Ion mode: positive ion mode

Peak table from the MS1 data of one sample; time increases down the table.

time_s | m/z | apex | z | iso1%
1021 | 705.678 | 5.1e1 | - | -
1021 | 598.523 | 1.4e2 | - | -
1021 | 489.402 | 1.2e2 | - | -
1021 | 515.419 | 1.2e2 | - | -
1021 | 226.180 | 8.6e1 | - | -
1021 | 652.546 | 7.5e1 | - | -
1021 | 175.150 | 5.7e1 | - | -
1022 | 505.429 | 1.6e2 | - | -
1022 | 544.474 | 1.5e2 | - | -
1022 | 712.617 | 1.3e2 | - | -
1022 | 589.534 | 1.3e2 | - | -
1022 | 499.389 | 9.0e1 | - | -
1022 | 500.411 | 8.2e1 | - | -
1022 | 471.368 | 8.1e1 | - | -
1022 | 733.548 | 5.5e1 | - | -
1022 | 312.325 | 1.6e2 | - | -
1022 | 703.533 | 1.3e2 | - | -
1022 | 627.531 | 1.2e2 | - | -
1022 | 486.390 | 9.5e1 | - | -
1022 | 425.369 | 9.4e1 | - | -
1022 | 746.552 | 9.0e1 | - | -
1022 | 513.506 | 8.6e1 | - | -
1022 | 659.497 | 8.3e1 | - | -
1022 | 790.578 | 7.4e1 | - | -
1022 | 732.703 | 6.4e1 | - | -
1022 | 352.304 | 6.1e1 | - | -
1022 | 355.231 | 5.7e1 | - | -
1022 | 711.615 | 5.7e1 | - | -
1022 | 764.648 | 5.0e1 | - | -
1023 | 601.523 | 1.5e2 | - | -
1023 | 501.398 | 1.1e2 | - | -
1023 | 422.365 | 1.0e2 | - | -
1023 | 425.376 | 8.5e1 | - | -
1023 | 702.678 | 7.8e1 | - | -
1023 | 598.626 | 5.0e1 | - | -
1023 | 486.501 | 4.9e1 | - | -
1023 | 575.522 | 1.5e2 | - | -
1023 | 502.423 | 1.4e2 | - | -
1023 | 461.371 | 1.3e2 | - | -
1023 | 596.488 | 1.2e2 | - | -
